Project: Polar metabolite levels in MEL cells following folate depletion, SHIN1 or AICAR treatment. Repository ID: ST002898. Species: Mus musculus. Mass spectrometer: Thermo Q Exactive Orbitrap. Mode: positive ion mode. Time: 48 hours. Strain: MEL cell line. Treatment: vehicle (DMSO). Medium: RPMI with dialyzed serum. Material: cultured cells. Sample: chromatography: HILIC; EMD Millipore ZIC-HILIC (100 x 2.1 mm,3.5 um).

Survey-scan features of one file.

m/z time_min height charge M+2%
199.072 7.34 4.5e5 - -
303.082 7.34 3.2e5 - -
334.125 7.34 2.4e5 - -
264.072 7.34 2.4e5 - -
421.146 7.37 8.9e5 - -
354.203 7.37 6.4e5 - -
331.077 7.37 6.2e5 1 -
348.104 7.37 6.0e5 1 17
241.117 7.37 5.7e5 - -
122.080 7.37 4.8e5 - -
237.148 7.37 4.5e5 - -
116.052 7.37 3.7e5 - -
290.135 7.37 3.7e5 - -
328.064 7.37 3.3e5 - -
242.125 7.37 2.6e5 - -
434.130 7.37 2.5e5 - -
446.141 7.39 6.8e5 - -
231.134 7.41 1.3e6 1 -
161.056 7.41 1.2e6 - -
121.088 7.41 5.6e5 - -
276.119 7.41 5.4e5 - -
124.089 7.41 3.8e5 - -
505.130 7.41 2.4e5 - -
506.348 7.41 2.4e5 - -
116.077 7.45 1.6e6 - -
116.064 7.45 1.5e6 - -
194.103 7.45 1.5e6 - -
116.078 7.45 1.0e6 - -
298.128 7.45 6.4e5 - -
285.072 7.45 4.5e5 - -
390.067 7.45 4.1e5 1 -
221.999 7.45 4.0e5 - -
122.088 7.45 3.5e5 - -
157.097 7.45 3.2e5 - -
469.167 7.45 2.8e5 1 -
337.161 7.49 1.0e6 - -
116.082 7.49 6.4e5 - -
134.081 7.49 3.8e5 - -
215.103 7.49 3.0e5 - -
230.077 7.49 2.8e5 - -
146.981 7.49 2.8e5 - -
327.159 7.53 7.5e5 - -
248.090 7.53 3.3e5 - -
378.140 7.56 1.6e6 1 5
269.075 7.56 1.1e6 1 -
203.067 7.56 8.8e5 - -
189.124 7.56 7.3e5 - -
202.083 7.56 7.3e5 - -
217.118 7.56 4.2e5 - -
122.081 7.60 1.8e6 - -
74.097 7.60 1.6e6 - -
113.035 7.60 1.2e6 - -
366.096 7.60 8.9e5 1 -
786.165 7.60 8.7e5 1 -
184.061 7.60 6.7e5 - -
301.055 7.60 4.7e5 - -
285.058 7.60 4.2e5 - -
95.024 7.60 3.3e5 - -
115.039 7.60 3.2e5 - -
237.027 7.60 2.9e5 - -
344.059 7.60 2.8e5 - -
211.072 7.60 2.6e5 - -
383.116 7.60 2.4e5 - -
392.059 7.62 3.5e5 - -
130.068 7.64 2.1e6 - -
143.082 7.64 1.7e6 - -
187.072 7.64 1.5e6 - -
245.066 7.64 1.5e6 - -
127.076 7.64 1.3e6 - -
156.074 7.64 1.2e6 - -
229.082 7.64 1.2e6 - -
147.044 7.64 1.2e6 - -
119.049 7.64 1.2e6 - -
175.072 7.64 1.1e6 - -
150.076 7.64 1.1e6 - -
169.061 7.64 8.0e5 - -
323.109 7.64 7.3e5 1 -
322.077 7.64 6.7e5 - -
173.082 7.64 6.0e5 - -
229.155 7.64 5.4e5 - -
454.178 7.64 5.1e5 1 -
144.096 7.64 5.0e5 - -
172.121 7.64 4.8e5 - -
210.097 7.64 4.4e5 - -
194.113 7.64 4.2e5 - -
343.234 7.64 4.1e5 - -
413.199 7.64 3.5e5 - -
138.055 7.64 3.4e5 - -
444.151 7.64 3.0e5 1 -
155.093 7.64 2.8e5 - -
403.171 7.64 2.7e5 - -
298.113 7.64 2.4e5 - -
178.071 7.64 2.4e5 - -
522.179 7.66 2.4e5 - -
235.038 7.68 1.5e6 - -
150.998 7.68 5.0e5 - -
243.028 7.68 4.0e5 - -
404.149 7.68 3.5e5 - -
389.119 7.70 1.3e6 1 -
331.077 7.70 5.4e5 1 -
399.147 7.72 2.0e6 1 -
238.073 7.72 1.7e6 - -
328.124 7.72 1.2e6 1 8
146.081 7.72 5.0e5 - -
254.033 7.72 4.7e5 - -
255.017 7.72 4.0e5 - -
237.077 7.72 3.7e5 - -
129.066 7.72 3.4e5 - -
214.083 7.72 3.3e5 - -
292.103 7.72 2.7e5 - -
163.006 7.72 2.5e5 - -
365.119 7.72 2.4e5 - -
543.189 7.72 2.4e5 - -
268.085 7.74 8.5e5 1 -
327.104 7.74 5.2e5 - -
316.066 7.74 4.0e5 1 -
422.160 7.74 3.6e5 1 -
144.029 7.75 1.7e6 - -
336.093 7.75 1.1e6 1 -
153.066 7.75 1.1e6 - -
246.001 7.75 7.5e5 - -
162.040 7.75 6.4e5 - -
119.034 7.75 4.6e5 - -
311.109 7.75 4.4e5 - -
233.113 7.75 4.2e5 - -
188.092 7.75 3.4e5 - -
262.092 7.75 2.9e5 - -
170.081 7.75 2.8e5 - -
260.124 7.75 2.7e5 - -
201.051 7.75 2.7e5 - -
272.043 7.75 2.5e5 - -
160.097 7.75 2.5e5 - -
732.554 7.75 2.4e5 - -
369.114 7.79 1.4e6 1 -
294.082 7.79 1.3e6 - -
296.098 7.79 1.1e6 1 7
234.097 7.79 9.6e5 - -
298.056 7.79 8.7e5 1 -
374.070 7.79 8.7e5 1 -
276.196 7.79 5.8e5 - -
330.093 7.79 4.6e5 - -
218.066 7.79 4.6e5 - -
231.050 7.79 3.8e5 - -
137.071 7.79 3.1e5 - -
362.072 7.79 2.7e5 - -
242.030 7.79 2.7e5 - -
280.136 7.79 2.5e5 - -
106.086 7.83 1.5e6 - -
201.040 7.83 7.7e5 - -
232.129 7.83 5.6e5 - -
761.588 7.83 2.5e5 - -
271.043 7.83 2.4e5 - -
266.087 7.85 6.9e5 - -
252.072 7.87 1.3e6 - -
200.103 7.87 1.1e6 - -
204.098 7.87 6.9e5 - -
235.129 7.87 4.3e5 - -
279.159 7.87 4.1e5 1 -
235.045 7.87 3.5e5 - -
354.044 7.87 3.2e5 1 -
390.067 7.87 2.9e5 1 -
243.061 7.87 2.7e5 - -
372.056 7.87 2.7e5 1 -
232.093 7.87 2.6e5 - -
273.001 7.87 2.4e5 - -
267.038 7.89 3.7e5 - -
152.048 7.91 1.0e6 - -
332.061 7.91 9.1e5 1 -
90.032 7.91 6.4e5 - -
123.041 7.91 5.0e5 - -
246.108 7.91 4.8e5 - -
194.118 7.91 4.3e5 - -
186.160 7.91 4.3e5 - -
119.082 7.91 3.2e5 - -
282.147 7.91 3.0e5 - -
208.093 7.91 2.8e5 - -
146.118 7.91 2.4e5 - -
349.088 7.94 2.0e6 1 -
146.165 7.94 1.9e6 1 -
236.014 7.94 7.1e5 - -
111.017 7.94 6.3e5 - -
239.078 7.94 3.2e5 - -
158.165 7.94 3.1e5 - -
178.059 7.94 2.8e5 - -
192.098 7.94 2.8e5 - -
130.159 7.94 2.7e5 - -
159.040 7.94 2.7e5 - -
183.077 7.94 2.5e5 - -
201.087 7.98 1.0e6 - -
222.043 7.98 6.7e5 - -
269.077 7.98 5.2e5 1 -
128.107 7.98 5.0e5 - -
89.037 7.98 4.9e5 - -
371.113 7.98 3.7e5 1 -
295.088 7.98 3.2e5 - -
417.210 7.98 3.1e5 - -
218.114 7.98 2.7e5 - -
261.083 8.02 1.3e6 1 -
205.082 8.02 9.7e5 - -
230.114 8.02 8.3e5 - -
202.071 8.02 8.1e5 - -
244.079 8.02 7.6e5 - -
255.098 8.02 4.5e5 - -
188.103 8.02 3.0e5 - -
126.055 8.02 2.5e5 - -
385.129 8.04 1.6e6 1 2
289.103 8.04 2.6e5 - -
261.144 8.04 2.5e5 - -
266.069 8.06 2.2e6 1 6
252.108 8.06 9.9e5 1 -
147.023 8.06 8.4e5 - -
224.059 8.06 7.7e5 - -
212.056 8.06 7.6e5 - -
246.097 8.06 6.5e5 - -
317.098 8.06 5.9e5 1 -
163.072 8.06 4.7e5 - -
211.012 8.06 4.2e5 - -
299.088 8.06 2.5e5 - -
310.114 8.06 2.4e5 - -
273.120 8.06 2.4e5 - -
259.093 8.08 5.8e5 - -
276.119 8.08 4.4e5 - -
366.133 8.08 4.3e5 - -
380.149 8.08 4.3e5 1 -
350.102 8.08 4.0e5 - -
285.108 8.08 2.8e5 - -
281.098 8.08 2.7e5 - -
243.098 8.10 1.2e6 1 -
213.124 8.10 1.1e6 - -
229.043 8.10 8.9e5 - -
288.119 8.10 5.5e5 - -
141.030 8.10 4.9e5 - -
226.180 8.10 4.6e5 - -
240.108 8.10 4.6e5 - -
292.114 8.10 4.2e5 - -
218.988 8.10 4.2e5 - -
365.083 8.10 4.2e5 - -
227.108 8.10 3.2e5 - -
194.041 8.10 2.8e5 - -
188.019 8.10 2.8e5 - -
295.024 8.10 2.4e5 - -
186.088 8.10 2.4e5 - -
287.088 8.12 1.3e6 1 -
315.082 8.12 1.1e6 1 -
405.570 8.14 7.9e5 2 -
189.051 8.14 6.7e5 - -
442.979 8.14 6.7e5 - -
313.053 8.14 4.5e5 - -
246.022 8.14 3.6e5 - -
215.055 8.14 3.6e5 - -
262.105 8.14 3.4e5 - -
199.624 8.14 3.2e5 - -
443.111 8.14 2.4e5 - -
344.116 8.15 6.1e5 - -
117.066 8.17 1.6e6 - -
171.070 8.17 1.3e6 - -
158.093 8.17 1.3e6 - -
172.074 8.17 1.0e6 - -
141.066 8.17 5.6e5 - -
74.024 8.17 4.4e5 - -
166.061 8.17 4.1e5 - -
193.083 8.17 3.8e5 - -
100.112 8.17 3.7e5 - -
188.035 8.17 3.3e5 - -
308.098 8.17 3.3e5 - -
592.995 8.17 2.6e5 - -
338.101 8.17 2.6e5 - -
151.023 8.17 2.4e5 - -
279.046 8.19 8.8e5 1 -
276.066 8.19 8.1e5 - -
173.067 8.21 1.5e6 - -
77.027 8.21 1.2e6 - -
174.071 8.21 1.0e6 - -
244.129 8.21 9.1e5 - -
194.049 8.21 7.6e5 - -
153.040 8.21 6.5e5 - -
156.039 8.21 5.5e5 - -
167.053 8.21 4.2e5 - -
173.074 8.21 4.1e5 - -
158.154 8.21 3.8e5 - -
75.026 8.21 3.2e5 - -
342.093 8.21 2.8e5 - -
258.045 8.21 2.6e5 - -
205.046 8.21 2.6e5 - -
318.130 8.21 2.5e5 - -
383.155 8.23 4.7e5 - -
225.048 8.25 1.4e6 - -
172.075 8.25 9.8e5 - -
172.060 8.25 9.4e5 - -
107.066 8.25 7.8e5 - -
172.078 8.25 4.7e5 - -
166.062 8.25 3.2e5 - -
172.008 8.25 3.1e5 - -
333.031 8.25 3.0e5 - -
250.051 8.25 2.8e5 - -
301.067 8.29 7.5e5 1 -
199.072 8.29 5.6e5 - -
121.040 8.29 5.5e5 - -
203.056 8.29 4.0e5 - -
203.075 8.29 3.5e5 - -
162.076 8.32 1.7e6 - -
213.016 8.32 1.4e6 - -
292.067 8.32 1.0e6 1 -
347.089 8.32 8.6e5 1 -
216.051 8.32 8.0e5 - -
236.150 8.32 6.6e5 - -
164.995 8.32 4.7e5 - -
365.098 8.32 4.3e5 1 -
291.119 8.32 4.3e5 - -
271.056 8.32 4.2e5 - -
181.009 8.32 4.0e5 - -
139.050 8.32 3.4e5 - -
260.077 8.32 3.4e5 - -
418.118 8.32 3.2e5 - -
256.045 8.32 3.0e5 - -
204.064 8.32 3.0e5 - -
256.093 8.32 2.4e5 - -
234.077 8.36 2.1e6 - -
296.098 8.36 1.8e6 - -
232.082 8.36 1.4e6 - -
177.088 8.36 1.1e6 - -
174.076 8.36 8.3e5 - -
187.072 8.36 8.1e5 - -
321.093 8.36 7.1e5 - -
150.076 8.36 6.4e5 - -
352.088 8.36 4.4e5 - -
347.073 8.36 3.0e5 - -
160.061 8.40 1.6e6 - -
173.021 8.40 1.5e6 - -
98.984 8.40 7.5e5 - -
88.039 8.40 6.9e5 - -
189.037 8.40 6.3e5 - -
424.122 8.40 5.4e5 - -
186.076 8.40 5.4e5 - -
352.056 8.40 4.3e5 - -
301.103 8.40 4.2e5 - -
455.047 8.40 4.0e5 - -
299.088 8.40 3.5e5 - -
285.014 8.40 3.3e5 - -
235.030 8.40 3.2e5 - -
168.077 8.40 2.9e5 - -
458.132 8.40 2.9e5 - -
280.072 8.40 2.7e5 - -
380.112 8.40 2.5e5 - -
332.065 8.42 1.4e6 1 -
311.029 8.42 1.3e6 1 -
271.093 8.42 9.8e5 - -
382.115 8.42 4.6e5 - -
303.083 8.42 3.8e5 - -
288.083 8.42 3.6e5 - -
362.121 8.42 3.5e5 - -
307.114 8.42 3.1e5 - -
335.109 8.42 2.9e5 - -
289.103 8.42 2.7e5 - -
326.089 8.42 2.6e5 - -
353.119 8.42 2.5e5 - -
272.088 8.42 2.4e5 - -
319.009 8.44 2.0e6 1 -
119.034 8.44 1.5e6 - -
203.103 8.44 1.5e6 - -
447.066 8.44 1.2e6 1 -
137.045 8.44 1.2e6 - -
281.068 8.44 1.2e6 1 -
236.077 8.44 8.8e5 - -
413.063 8.44 8.0e5 1 -
391.081 8.44 7.7e5 1 -
297.028 8.44 7.5e5 - -
192.109 8.44 7.2e5 - -
297.040 8.44 7.2e5 - -
337.020 8.44 7.0e5 1 -
431.089 8.44 6.9e5 1 -
248.077 8.44 6.8e5 - -
132.102 8.44 6.6e5 - -
182.082 8.44 5.3e5 - -
331.114 8.44 4.9e5 - -
450.092 8.44 4.9e5 - -
442.118 8.44 4.9e5 - -
263.087 8.44 4.7e5 - -
266.087 8.44 3.9e5 - -
315.119 8.44 3.8e5 - -
176.114 8.44 3.7e5 - -
263.057 8.44 3.7e5 - -
336.077 8.44 3.4e5 - -
91.039 8.44 3.3e5 - -
227.103 8.44 3.0e5 - -
248.096 8.44 3.0e5 - -
373.088 8.44 2.9e5 - -
458.078 8.44 2.9e5 - -
334.983 8.44 2.8e5 - -
124.100 8.44 2.7e5 - -
236.059 8.44 2.7e5 - -
378.114 8.44 2.6e5 - -
392.119 8.44 2.6e5 - -
464.134 8.44 2.6e5 1 -
441.122 8.44 2.6e5 - -
286.104 8.44 2.5e5 - -
300.072 8.44 2.4e5 - -
366.116 8.44 2.4e5 - -
293.098 8.46 8.8e5 1 -
278.087 8.46 8.3e5 - -
